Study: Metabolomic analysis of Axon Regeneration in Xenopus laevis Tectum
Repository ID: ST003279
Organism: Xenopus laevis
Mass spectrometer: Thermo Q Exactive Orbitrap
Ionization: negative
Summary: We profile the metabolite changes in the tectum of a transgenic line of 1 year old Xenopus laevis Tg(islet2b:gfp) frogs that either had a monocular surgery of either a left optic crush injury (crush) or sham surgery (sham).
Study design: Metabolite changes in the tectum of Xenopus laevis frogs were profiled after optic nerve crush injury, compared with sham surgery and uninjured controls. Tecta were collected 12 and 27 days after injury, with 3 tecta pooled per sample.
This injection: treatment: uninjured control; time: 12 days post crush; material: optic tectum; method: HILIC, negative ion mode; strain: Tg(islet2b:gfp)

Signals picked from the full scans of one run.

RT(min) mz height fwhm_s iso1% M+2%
12.22 178.9767 2.3e5 6 3 13
12.22 155.8734 1.6e5 12 - -
12.22 186.1032 1.4e5 7 14 -
12.22 257.8196 1.2e5 4 - -
12.22 255.8225 1.1e5 4 - -
12.22 219.8552 8.1e4 12 - -
12.22 221.8523 8.1e4 12 - -
12.22 157.8716 5.4e4 10 - -
12.22 207.8365 5.4e4 12 - -
12.22 345.1839 5.1e4 4 20 -
12.22 123.9011 4.2e4 6 - -
12.22 231.0710 3.9e4 10 - -
12.22 259.8167 3.9e4 4 - -
12.22 148.0066 3.9e4 10 - -
12.22 221.8003 3.6e4 6 - -
12.22 128.9587 3.4e4 4 - -
12.22 439.6849 2.9e4 4 - -
12.22 441.6820 2.9e4 4 - -
12.22 232.1092 2.8e4 10 - -
12.22 223.8493 2.5e4 12 - -
12.22 260.1408 2.4e4 10 - -
12.22 224.9826 2.4e4 4 - -
12.22 248.9734 2.4e4 18 - -
12.22 223.7983 2.3e4 6 - -
12.22 194.9882 2.2e4 24 - -
12.22 197.8028 2.2e4 13 - -
12.22 84.9894 2.1e4 6 - -
12.22 127.0004 2.1e4 5 - -
12.22 190.8942 2.0e4 4 - -
12.22 293.0896 2.0e4 13 - -
12.22 166.9150 2.0e4 6 - -
12.22 140.9119 1.9e4 6 - -
12.22 177.8442 1.8e4 12 - -
12.22 201.1223 1.7e4 7 - -
12.22 248.9608 1.6e4 3 - -
12.22 167.9311 1.6e4 14 - -
12.22 437.6880 1.6e4 4 - -
12.22 225.7955 1.5e4 6 - -
12.22 262.9764 1.5e4 5 - -
12.22 443.6790 1.5e4 4 - -
